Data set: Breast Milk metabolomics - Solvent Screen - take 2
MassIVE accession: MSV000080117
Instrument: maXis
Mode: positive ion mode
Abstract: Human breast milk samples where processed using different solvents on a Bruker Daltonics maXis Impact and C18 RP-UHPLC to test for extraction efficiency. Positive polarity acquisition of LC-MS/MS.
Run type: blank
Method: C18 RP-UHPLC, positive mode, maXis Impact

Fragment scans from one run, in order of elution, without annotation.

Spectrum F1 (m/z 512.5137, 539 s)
strong (>30%): 256.2683 283.2687 512.5135
medium (5-30%): 88.0770 228.2378 257.2707 274.2785 284.2722 311.2991
weak (<5%): 95.0852 212.2408 258.2760 275.2837 285.2734 312.3015

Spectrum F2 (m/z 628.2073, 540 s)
strong (>30%): 223.0679 225.0476 285.0155 299.0675 355.0765 356.0772
medium (5-30%): 87.0468 149.0485 167.0582 207.0350 224.0679 226.0457 267.0039 268.0039 268.9849 281.0560 282.0578 286.0161 287.0122 300.0673 341.0243 357.0748 359.0358 360.0359 361.0336 371.1070 372.1087 429.0946

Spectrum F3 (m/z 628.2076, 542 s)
strong (>30%): 223.0682 225.0478 285.0144 299.0683 355.0762 356.0766
medium (5-30%): 87.0472 149.0464 167.0587 207.0382 224.0706 226.0508 267.0067 281.0556 286.0144 297.0849 300.0679 301.0631 303.0279 342.0237 357.0745 358.0753 359.0356 360.0359 361.0390 371.1100 372.1057 429.0979

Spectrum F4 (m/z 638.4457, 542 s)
strong (>30%): 87.0462 175.1357 203.1309 233.1756 261.1745 341.2003 617.4146 617.9249
medium (5-30%): 88.0470 99.0814 111.1203 117.0940 118.0462 133.0874 139.0749 145.0871 157.1252 166.1023 262.1834 399.2415 418.2691 475.2924 515.3315 533.3483 591.3875 592.3902 594.4307 636.5775

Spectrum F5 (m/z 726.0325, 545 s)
strong (>30%): 117.0930 175.1362 186.1270 233.1806
medium (5-30%): 87.0457 99.0801 100.0861 101.0950 115.0763 118.0955 157.1266 166.1335 176.1444 184.0722 215.1701 258.9247 291.2195 331.2146 349.2607 389.2588 390.2626 447.3036 464.3320 544.5161 621.4257 679.4808 680.4830 723.5446

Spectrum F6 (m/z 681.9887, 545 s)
strong (>30%): 87.0442 89.0632 101.1010 115.0801 117.0931 175.1367 186.1336 203.1289 233.1746 244.1795 255.1622 319.2155 353.2920 368.3073 416.2615 417.2500 475.3031 661.4677 680.4591
medium (5-30%): 116.0824 144.0800 145.0850 221.1587 261.1700 662.4453 679.3155 679.4433 679.5279

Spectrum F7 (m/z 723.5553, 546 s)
strong (>30%): 108.0868 117.0942 175.1352 291.2197 621.4318
medium (5-30%): 101.0970 115.0778 123.1171 155.0121 157.1243 164.0085 197.1244 233.1784 244.1688 313.1989 331.2149 349.2674 372.2578 389.2576 390.2521 447.2982 505.3485 545.3801 603.4237 677.5423 680.4758 720.9672 723.5529

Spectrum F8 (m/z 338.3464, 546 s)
strong (>30%): 134.0986 266.1956 267.2038
medium (5-30%): 93.0600 95.0885 106.0653 111.0826 113.0609 114.0905 119.0874 123.1215 128.0576 133.1085 135.0992 136.1111 150.1293 157.1018 236.1542 237.1197 256.2709 257.2687 258.8895 282.2318 291.3076 317.0457 324.0144 336.1911 336.2735

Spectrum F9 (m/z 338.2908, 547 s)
strong (>30%): 134.0990 338.2915
medium (5-30%): 135.1029 266.1951 267.2045
weak (<5%): 83.0901 95.0869 104.0466 106.0647 113.0609 119.0810 123.1194 133.0912 148.0878 197.0500 226.1642 252.1799 256.2663 257.1444 261.1465 268.2084 278.0362 282.2269 295.2024 302.2080 322.2458 330.0508 336.2701

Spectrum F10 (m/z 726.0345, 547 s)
strong (>30%): 108.0860 115.0766 117.0944 157.1069 175.1351 233.1783 389.2588
medium (5-30%): 87.0445 89.0689 157.1280 165.1256 186.1290 251.1910 255.1672 291.2227 313.2043 331.2097 337.2778 367.2737 425.3188 429.2899 447.3007 505.3465 506.3483 563.3922 621.4329 677.4753 679.4782

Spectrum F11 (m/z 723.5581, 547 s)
strong (>30%): 108.0869 117.0930 175.1354 233.1802 291.2237 389.2601 447.2988 505.3435
medium (5-30%): 115.0772 123.1370 157.1237 184.0777 186.1277 214.1524 231.1687 235.1664 255.1584 292.2247 331.2123 372.2543 425.3184 541.4499 563.3945 621.4286 677.4562 679.4685 680.4714 720.4657

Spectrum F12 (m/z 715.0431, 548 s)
strong (>30%): 117.0921 184.0773 233.1792
medium (5-30%): 87.0457 97.0683 108.0860 115.0771 131.0351 131.0770 157.1264 166.1303 175.1377 185.0823 186.1297 204.1565 233.2139 239.2346 255.1576 313.2121 337.2802 389.2546 445.2902 447.2992 563.3887 564.3974 577.5335 621.4225 713.4835
